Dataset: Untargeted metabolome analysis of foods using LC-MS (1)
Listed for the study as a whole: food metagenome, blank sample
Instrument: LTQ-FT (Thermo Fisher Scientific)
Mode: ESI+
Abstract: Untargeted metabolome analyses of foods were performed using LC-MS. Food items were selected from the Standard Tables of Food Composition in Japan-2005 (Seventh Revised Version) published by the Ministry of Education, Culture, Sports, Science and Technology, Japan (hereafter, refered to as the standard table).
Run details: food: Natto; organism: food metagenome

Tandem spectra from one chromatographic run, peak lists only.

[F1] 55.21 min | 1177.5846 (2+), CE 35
1972.939|100
1964.786|75
1988.850|73
1981.147|42
1944.250|41
1998.293|40
1904.397|26
1906.769|26
1994.524|25
1967.320|22
1751.696|18
1899.294|17
1979.981|13
1896.720|11
1978.604|10
1987.401|10
1977.560|10
1847.988|10
1958.004|10
1948.801|9
1986.487|9
1956.950|7

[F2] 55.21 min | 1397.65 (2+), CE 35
1961.353|100
1979.762|93
1955.507|52
1931.380|42
1998.553|35
1991.711|31
1976.522|26
1997.303|26
1922.382|25
1987.738|22
1959.531|19
1988.551|16
1952.425|10
1876.597|10
1801.471|10
1995.758|9
1941.326|9
1981.782|9
1864.372|7
1971.430|6
1855.612|6
1941.964|5

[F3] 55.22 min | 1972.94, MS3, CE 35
1964.735|100
1939.095|37
1875.509|33
1884.706|14
1968.560|13
1872.886|9
1936.897|7
1867.825|7
1942.478|7
1935.956|6
1943.531|5
1930.044|5
1937.693|5
1949.972|4
1910.598|4
1878.453|4
1932.842|4
1920.422|4
1970.626|4
1914.630|4
1963.699|3
1870.899|3

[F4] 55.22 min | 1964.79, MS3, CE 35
1902.317|100
1925.812|49
1934.383|25
1962.147|25
1900.200|19
1959.729|15
1872.331|13
1932.183|10
1944.197|10
1849.935|8
1755.350|8
1954.111|6
1876.201|5
1917.918|5
1820.305|4
1920.652|4
1943.300|4
1942.125|3
1843.956|3
1936.798|3
1957.896|2
1892.967|2

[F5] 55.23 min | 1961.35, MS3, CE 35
1924.186|100
1939.501|73
1940.286|36
1912.079|30
1956.671|26
1901.843|15
1934.321|10
1917.854|7
1837.869|7
1937.293|5
1927.936|5
1694.993|4
1952.100|4
1937.961|4
1922.901|3
1943.790|3
1853.426|3
1916.582|3
1925.635|2
1633.468|2

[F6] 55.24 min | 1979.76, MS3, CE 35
1948.447|100
1961.588|47
1944.135|41
1926.627|40
1952.983|39
1963.454|30
1944.834|26
1934.183|16
1959.379|15
1970.174|13
1933.028|8
1958.671|7
1539.331|7
1957.245|7
1892.141|6
1938.161|6
1974.944|6
1972.979|4
1861.897|4
1845.155|4
1936.383|4
1912.876|3

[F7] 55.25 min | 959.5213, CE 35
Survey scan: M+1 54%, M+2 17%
913.760|100
910.394|91
794.426|65
647.307|61
680.635|55
717.198|52
902.730|51
828.406|45
917.504|33
830.285|31
745.586|28
776.539|27
845.523|24
824.601|23
492.166|22
846.848|22
487.551|21
654.533|16
793.545|15
561.215|13
812.855|12
842.294|11

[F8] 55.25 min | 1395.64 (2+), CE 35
1985.030|100
1995.595|67
1908.757|64
1987.385|59
1942.106|35
1967.060|30
1957.498|25
1997.813|22
1966.093|22
1918.596|20
1985.889|14
1891.388|13
1991.381|12
1925.265|12
1960.614|11
1998.456|9
1931.543|9
1950.899|8
1947.581|7
1976.017|7
1963.758|7
1994.930|6

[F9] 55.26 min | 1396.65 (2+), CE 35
1996.605|100
1983.544|78
1927.158|64
1972.865|48
1985.983|38
1947.074|34
1948.179|32
1974.505|30
1980.639|27
1957.836|24
1992.245|24
1991.052|22
1951.733|17
1920.315|17
1969.163|16
1932.930|16
1986.901|16
1982.386|14
1870.694|14
1979.075|14
1908.253|12
1931.020|12

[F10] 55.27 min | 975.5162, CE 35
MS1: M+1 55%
760.460|100
872.648|63
957.740|56
839.581|55
801.890|53
824.448|51
715.235|44
843.996|39
939.380|36
326.149|33
684.133|32
465.401|29
731.533|29
744.187|28
877.094|28
528.373|27
742.595|23
679.253|23
559.085|22
395.188|20
502.950|19
753.250|19

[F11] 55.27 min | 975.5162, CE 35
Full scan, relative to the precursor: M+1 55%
938.408|100
881.992|85
845.403|61
889.160|50
633.347|48
957.707|43
958.583|41
919.171|41
844.407|41
457.400|39
697.449|37
831.810|32
810.416|29
615.359|27
908.199|27
421.432|27
900.656|25
959.651|24
750.491|23
712.606|23
813.499|22
673.190|22

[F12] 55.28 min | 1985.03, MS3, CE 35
1924.506|100
1877.758|48
1765.781|45
1926.578|44
1953.849|33
1935.302|25
1902.472|23
1960.619|21
1953.124|20
1934.213|15
1912.321|15
1906.803|14
1947.464|14
1972.745|12
1838.015|11
1897.269|10
1931.203|10
1936.845|9
1977.720|8
1950.285|7
1965.938|7
1982.810|6

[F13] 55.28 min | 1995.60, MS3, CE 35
1976.166|100
1992.494|63
1979.547|62
1926.781|61
1916.056|28
1956.183|28
1910.267|25
1970.410|25
1871.142|21
1978.689|17
1938.568|17
1903.057|12
1975.105|11
1958.309|10
1955.054|10
1985.451|9
1931.068|9
1967.633|8
1950.490|7
1984.286|7
1864.852|7
1993.951|6

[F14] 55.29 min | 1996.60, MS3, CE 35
1990.959|100
1881.653|54
1972.868|40
1985.336|38
1966.775|29
1920.432|25
1959.386|25
1993.939|22
1967.925|18
1984.559|17
1922.336|17
1977.420|16
1980.007|15
1988.866|15
1947.126|13
1915.954|12
1943.293|12
1968.912|10
1993.047|10
1910.514|9
1918.337|9
1971.091|9

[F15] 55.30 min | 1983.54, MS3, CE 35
1893.637|100
1955.409|69
1908.110|66
1880.931|51
1866.490|48
1915.455|46
1963.013|44
1962.002|30
1943.253|28
1862.033|26
1946.717|22
1941.981|17
1975.381|14
1794.450|14
1964.089|14
1922.210|12
1856.426|12
1874.719|11
1845.558|11
1892.397|10
1903.722|10
1928.962|10

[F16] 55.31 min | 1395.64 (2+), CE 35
1995.717|100
1953.551|50
1966.366|39
1961.026|20
1958.733|13
1980.070|12
1952.301|11
1890.411|9
1915.860|8
1902.828|8
1971.845|7
1943.340|7
1838.875|7
1950.474|7
1919.004|6
1983.663|6
1980.678|5
1908.672|4
1997.923|4
1716.721|4
1962.006|4
1998.964|4

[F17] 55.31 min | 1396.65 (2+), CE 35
1943.358|100
1933.322|28
1982.706|20
1946.097|12
1898.435|11
1995.326|10
1998.626|10
1994.370|6
1911.979|6
1815.090|4
1945.015|4
1947.215|4
1953.156|4
1949.489|3
1978.784|3
1980.619|3
1810.266|3
1886.934|3
1997.328|2
1938.360|2
1963.643|2
1971.030|2

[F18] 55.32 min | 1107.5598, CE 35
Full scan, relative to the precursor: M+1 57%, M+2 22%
1021.106|100
597.396|93
941.647|87
942.383|84
1023.943|67
534.730|62
1048.637|56
922.508|55
863.235|48
683.459|46
1001.104|44
741.878|38
1031.975|37
432.235|37
1088.728|35
956.733|32
780.381|30
556.375|29
862.576|27
868.727|24
893.489|22
731.396|22

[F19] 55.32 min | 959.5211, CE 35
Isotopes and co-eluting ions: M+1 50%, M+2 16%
922.183|100
844.464|71
732.796|68
828.705|58
763.740|54
687.561|33
870.486|33
875.285|30
813.435|29
854.924|28
730.491|22
469.380|22
931.397|21
860.616|19
827.583|19
778.755|18
810.568|17
856.656|17
940.392|17
678.502|17
514.608|16
929.311|11

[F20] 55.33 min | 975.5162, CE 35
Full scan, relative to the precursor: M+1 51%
938.989|100
659.449|76
870.401|60
888.173|55
867.354|52
701.230|48
845.689|44
920.043|35
741.195|34
897.815|34
677.269|34
901.496|34
861.390|31
713.422|30
963.166|29
369.999|26
958.626|26
866.344|26
651.592|25
408.456|25
416.101|24
910.735|24

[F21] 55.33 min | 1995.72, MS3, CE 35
1981.089|100
1944.358|46
1892.084|41
1984.141|40
1991.433|35
1932.907|32
1994.204|25
1975.357|20
1921.094|17
1936.788|16
1985.119|16
1966.864|15
1962.776|14
1934.405|12
1923.171|10
1879.616|9
1891.091|8
1935.065|8
1989.820|7
1927.678|7
1939.198|6
1986.703|6

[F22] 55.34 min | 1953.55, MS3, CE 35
1852.585|100
1933.860|43
1935.847|43
1947.855|40
1814.353|37
1874.718|36
1879.314|31
1920.522|30
1928.891|21
1899.378|18
1809.571|16
1875.511|14
1901.600|14
1934.909|13
1945.347|12
1837.966|7
1881.430|7
1835.850|5
1894.065|5
1949.712|5
1889.978|4
1937.131|4

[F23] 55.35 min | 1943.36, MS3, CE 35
1866.799|100
1936.407|64
1930.658|60
1938.875|52
1861.424|43
1824.780|37
1875.583|29
1922.643|24
1771.862|23
1935.005|19
1805.856|19
1915.130|15
1918.181|10
1839.652|8
1857.639|8
1927.969|8
1876.646|7
1825.635|6
1893.302|5
1881.903|5
1931.267|5
1894.323|5

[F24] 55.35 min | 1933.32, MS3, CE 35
1898.015|100
1919.000|39
1750.096|36
1925.766|28
1909.855|23
1920.061|19
1917.188|17
1890.088|17
1912.525|14
1922.071|12
1925.059|11
1863.551|8
1809.443|8
1894.773|8
1928.639|8
1785.819|8
1906.753|6
1837.001|5
1888.281|3
1875.651|3
1849.717|3
1903.900|3

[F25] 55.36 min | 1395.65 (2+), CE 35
1983.685|100
1984.678|23
1971.936|18
1974.511|8
1973.469|7
1939.867|6
1999.853|6
1929.782|5
1900.401|5
1985.352|4
1962.052|3
1992.179|3
1815.925|3
1976.365|3
1956.569|3
1928.605|3
1975.750|3
1949.001|2
1934.243|2
1982.836|2

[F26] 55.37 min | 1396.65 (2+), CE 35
1942.436|100
1997.724|78
1990.370|67
1984.549|64
1975.374|54
1968.688|51
1968.002|39
1957.018|34
1961.989|31
1922.500|28
1958.268|26
1903.562|26
1985.522|14
1987.238|14
1966.443|13
1838.306|13
1978.251|12
1882.048|12
1917.339|12
1962.737|11
1988.965|11
1977.309|11

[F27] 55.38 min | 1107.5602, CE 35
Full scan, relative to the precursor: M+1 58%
1069.383|100
771.569|59
1063.661|57
670.717|27
573.444|23
887.474|22
1089.906|18
916.028|17
817.522|14
926.724|13
790.253|12
701.616|11
677.521|10
894.386|10
795.851|10
1079.346|9
732.505|9
958.541|9
928.011|7
786.078|6
781.477|6
1090.703|5

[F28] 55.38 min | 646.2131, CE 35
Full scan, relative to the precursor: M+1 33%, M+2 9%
271.062|100
340.078|57
376.097|55
214.009|47
358.162|37
628.249|37
610.218|34
313.229|25
232.024|18
379.138|11
627.546|10
330.154|8
592.137|8
564.281|6
312.147|5
322.095|5
397.013|4
337.224|4
530.229|4
582.255|4
294.114|3
243.132|3

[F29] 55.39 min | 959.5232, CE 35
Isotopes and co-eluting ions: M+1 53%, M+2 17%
887.589|100
827.723|68
940.769|53
747.597|50
726.050|45
604.594|37
845.087|36
586.365|35
822.396|34
803.198|33
834.449|33
476.302|32
899.250|32
440.976|31
745.419|27
846.747|24
930.602|22
779.465|18
667.556|17
560.540|15
660.568|14
716.614|13

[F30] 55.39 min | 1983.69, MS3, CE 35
1971.855|100
1924.811|38
1922.734|30
1959.406|24
1975.935|20
1906.707|19
1940.774|14
1884.634|11
1966.366|11
1843.210|11
1811.078|10
1866.576|9
1970.735|8
1980.532|7
1889.512|6
1932.580|4
1928.067|4
1968.786|3
1944.986|3
1898.024|3
1834.923|3
1948.209|3

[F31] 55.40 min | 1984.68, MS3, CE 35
1956.730|100
1944.773|63
1881.762|25
1904.810|22
1975.107|18
1865.361|11
1885.693|11
1958.119|8
1941.137|7
1976.552|6
1951.110|6
1894.340|6
1932.103|5
1736.013|5
1921.365|5
1978.745|4
1898.112|4
1895.340|4
1955.682|4
1954.782|3
1829.009|3
1863.331|3

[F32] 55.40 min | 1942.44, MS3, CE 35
1889.999|100
1865.848|79
1909.961|29
1922.448|24
1903.914|17
1885.149|15
1850.162|14
1861.136|14
1892.234|14
1930.918|13
1924.190|12
1921.363|11
1738.615|11
1831.740|10
1692.764|9
1853.679|9
1929.778|9
1826.792|9
1660.535|8
1856.937|7
1680.525|6
1919.619|6

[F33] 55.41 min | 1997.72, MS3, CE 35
1916.624|100
1994.686|47
1918.494|45
1980.095|38
1991.213|34
1942.344|22
1979.448|21
1966.752|20
1960.140|16
1972.651|15
1965.002|12
1895.415|12
1978.464|10
1941.296|9
1884.494|9
1993.674|9
1939.397|8
1890.077|7
1908.870|7
1920.383|7
1906.264|5
1898.385|5

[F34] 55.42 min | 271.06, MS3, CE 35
153.020|100
243.167|94
215.155|69
253.163|26
225.100|19
149.055|19
186.857|11
144.941|10
213.051|7
159.176|5
201.248|5
199.021|3
164.952|3
183.009|3
118.988|3
133.145|2

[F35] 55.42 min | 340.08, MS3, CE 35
213.982|100
186.093|33
312.054|31
294.036|27
168.001|8
194.228|4
195.954|3

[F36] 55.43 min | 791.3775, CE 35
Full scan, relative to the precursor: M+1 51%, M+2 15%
529.164|100
382.109|28
501.297|26
263.141|14
626.287|13
410.316|12
484.270|11
337.167|10
511.157|10
557.196|7
483.127|4
608.259|4
773.337|3
364.148|3
267.110|2

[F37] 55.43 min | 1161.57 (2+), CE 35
1985.612|100
1984.566|73
1988.913|32
1942.349|31
1966.646|29
1949.880|23
1970.427|19
1941.703|16
1967.341|15
1963.957|14
1921.984|9
1976.931|8
1954.767|8
1962.149|6
1994.874|6
1898.794|6
1968.378|6
1875.607|5
1982.217|5
1820.135|4
1971.147|4
1952.559|4

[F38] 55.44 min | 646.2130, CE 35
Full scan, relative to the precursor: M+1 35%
271.168|100
340.138|59
376.187|51
214.047|46
628.196|41
358.145|33
610.151|32
313.155|27
232.113|14
379.114|11
627.457|8
330.238|7
592.223|6
530.233|6
294.180|5
600.213|4
415.175|4
312.102|4
397.146|4
564.303|3
531.340|3
582.191|3

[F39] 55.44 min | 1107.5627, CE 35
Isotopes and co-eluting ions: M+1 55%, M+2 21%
1045.846|100
1070.402|99
951.014|91
947.757|88
618.537|77
944.493|58
1041.657|54
877.496|53
747.291|52
1063.728|52
634.428|51
925.558|50
1015.816|49
941.582|47
856.381|42
716.451|40
976.053|40
864.846|40
778.270|39
795.144|36
345.232|33
938.359|31

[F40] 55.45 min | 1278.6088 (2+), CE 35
1982.776|100
1980.676|44
1970.514|40
1942.232|38
1985.538|35
1918.125|35
1950.317|28
1891.167|24
1996.687|19
1915.864|18
1878.115|14
1936.232|11
1987.379|11
1983.603|11
1993.640|10
1846.280|9
1967.684|7
1956.271|6
1964.495|6
1965.931|6
1909.797|5
1974.834|4

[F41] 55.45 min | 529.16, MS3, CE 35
501.267|100
382.180|84
511.273|54
484.200|24
483.165|10
364.289|9
337.041|5
234.877|3
267.158|2

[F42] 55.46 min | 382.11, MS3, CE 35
337.216|100
235.071|44
120.105|4
364.309|4
263.357|2

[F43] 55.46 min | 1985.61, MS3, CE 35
1926.449|100
1967.066|25
1929.840|25
1975.140|15
1919.472|12
1944.760|11
1979.475|10
1981.027|10
1960.607|9
1949.978|8
1978.377|6
1869.075|5
1946.766|5
1785.232|5
1851.902|4
1918.294|4
1935.799|4
1950.636|3
1916.177|2
1904.434|2
1877.583|2
1912.312|2

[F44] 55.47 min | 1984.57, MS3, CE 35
1891.271|100
1953.961|67
1968.421|33
1980.431|27
1935.902|26
1967.346|20
1908.273|17
1975.184|14
1973.065|11
1978.792|10
1806.461|8
1948.419|7
1911.512|7
1853.197|6
1878.344|6
1959.751|6
1970.544|5
1890.492|4
1914.403|4
1710.323|3
1929.206|3
1981.596|2

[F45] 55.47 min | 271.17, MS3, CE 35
153.022|100
243.074|100
215.121|69
253.051|50
158.923|26
186.986|22
148.965|19
177.102|7
229.037|6
165.003|5
144.900|5
197.161|4
136.991|4
175.184|4
225.133|4
241.039|3

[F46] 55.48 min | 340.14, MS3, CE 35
214.062|100
186.033|21
312.034|12
322.104|11
294.121|9
167.822|7
194.071|5
240.040|2

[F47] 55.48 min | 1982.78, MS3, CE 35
1975.610|100
1970.692|44
1825.779|35
1907.780|28
1959.305|27
1957.577|17
1960.708|16
1945.596|15
1936.186|13
1892.408|13
1967.277|12
1954.819|11
1979.357|9
1942.982|9
1930.580|6
1949.885|6
1965.812|6
1863.058|5
1720.589|5
1880.256|5
1969.087|5
1861.537|5

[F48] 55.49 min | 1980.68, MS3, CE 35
1942.500|100
1976.200|64
1964.309|51
1916.515|41
1963.182|37
1959.020|22
1968.300|20
1978.504|20
1893.074|19
1907.489|13
1779.629|12
1973.260|11
1927.925|9
1853.840|8
1928.560|8
1913.722|7
1969.012|7
1960.450|7
1929.284|7
1898.515|7
1845.397|6
1842.104|5

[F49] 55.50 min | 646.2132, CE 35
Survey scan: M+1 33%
271.073|100
214.133|43
376.148|41
628.214|37
340.161|34
610.183|28
358.078|26
313.127|24
232.117|15
379.168|9
397.279|6
592.114|4
330.250|3
294.120|3
322.074|3
311.926|3
286.172|2

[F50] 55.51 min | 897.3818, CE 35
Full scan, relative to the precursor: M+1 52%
817.056|100
764.646|89
652.806|69
879.510|68
832.336|61
716.044|60
263.242|59
782.559|51
522.093|45
647.579|43
711.005|43
826.745|42
888.203|41
588.055|38
591.285|36
525.322|33
471.340|32
678.371|31
634.278|27
784.802|27
699.630|27
795.505|27

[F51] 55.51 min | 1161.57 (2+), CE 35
1958.427|100
1997.473|38
1993.192|38
1981.476|33
1962.550|24
1890.986|23
1893.550|20
1918.392|14
1954.082|11
1965.721|8
1999.833|8
1987.152|8
1935.606|7
1941.761|6
1976.034|6
1964.466|5
1974.786|5
1990.293|5
1972.130|4
1992.511|4
1985.432|4
1937.561|4

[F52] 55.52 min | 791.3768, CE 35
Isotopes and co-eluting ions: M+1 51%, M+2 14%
529.247|100
501.202|26
382.153|25
410.302|13
626.249|12
263.138|12
337.124|8
511.198|7
484.267|6
557.270|5
773.428|5
234.855|4
364.206|2
295.161|2

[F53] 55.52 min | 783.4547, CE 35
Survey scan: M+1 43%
651.323|100
765.364|86
679.199|83
618.482|71
748.609|69
439.506|56
505.235|54
617.282|51
772.564|50
667.593|46
440.358|38
488.295|38
510.156|37
705.592|33
579.392|30
547.406|29
746.067|28
548.326|28
670.982|28
555.683|25
590.334|24
680.077|21

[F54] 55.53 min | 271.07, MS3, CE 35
153.013|100
215.068|90
243.051|62
253.158|52
197.245|13
158.919|10
227.218|8
169.143|8
149.035|7
157.162|6
225.186|3
165.044|2
145.118|2
187.154|2

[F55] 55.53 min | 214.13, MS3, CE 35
167.969|100
195.923|6
186.036|5
100.065|2

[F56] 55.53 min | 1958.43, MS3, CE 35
1952.303|100
1945.142|56
1858.015|47
1930.382|42
1892.640|37
1911.654|27
1935.512|25
1901.927|22
1796.782|15
1933.238|15
1926.884|14
1950.341|13
1937.609|10
1949.695|10
1847.749|9
1898.521|9
1869.169|8
1915.138|8
1856.727|6
1897.338|6
1905.772|5
1865.452|5

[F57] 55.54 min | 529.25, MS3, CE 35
501.315|100
382.218|66
511.237|64
484.099|23
364.180|22
295.087|9
336.959|8
267.343|6
483.299|3

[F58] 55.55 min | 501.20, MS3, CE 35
484.197|100
382.181|62
337.170|52
466.527|12
308.990|10
397.036|4
415.719|3
267.290|3
363.983|2
369.291|2
381.575|2

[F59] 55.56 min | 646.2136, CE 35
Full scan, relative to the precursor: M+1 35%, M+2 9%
271.087|100
376.114|43
272.094|39
629.242|38
340.093|37
214.060|37
358.060|30
628.215|30
611.283|24
313.148|22
377.070|18
359.140|15
341.167|13
610.319|12
232.140|11
215.089|11
314.234|8
379.175|8
592.344|5
593.345|4
311.982|4
293.952|4

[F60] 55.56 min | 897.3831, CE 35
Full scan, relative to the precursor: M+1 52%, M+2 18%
881.684|100
775.245|64
783.619|61
711.519|61
879.309|59
784.656|57
732.656|53
880.121|32
822.222|31
483.298|31
878.314|30
748.164|30
858.591|28
765.377|28
864.682|27
767.304|26
536.586|24
868.930|24
826.330|24
760.537|23
633.416|23
740.801|22

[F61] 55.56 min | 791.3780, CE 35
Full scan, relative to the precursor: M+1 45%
529.222|100
501.205|39
382.117|31
410.401|14
626.200|13
263.158|12
511.200|10
337.096|9
484.311|6
773.301|5
608.339|4
772.342|3
557.166|3
267.193|3
677.738|2
235.112|2
295.181|2
659.493|2

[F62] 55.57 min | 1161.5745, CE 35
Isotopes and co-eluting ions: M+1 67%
1145.582|100
1146.787|97
811.650|79
1106.272|78
1009.908|60
912.578|60
1055.289|56
643.745|55
1143.151|54
916.698|53
996.708|49
756.381|48
972.186|44
897.753|42
639.584|41
1029.667|41
931.501|40
694.546|34
1137.794|34
1139.895|32
1028.985|32
1066.451|31

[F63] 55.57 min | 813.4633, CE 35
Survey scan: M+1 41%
789.594|100
615.411|77
682.416|75
666.175|61
703.166|51
535.618|50
795.227|46
727.671|39
457.304|34
427.435|34
606.553|34
557.143|31
579.654|31
597.311|31
763.563|30
473.004|29
738.659|25
699.077|25
664.283|21
654.212|21
611.469|20
564.297|19
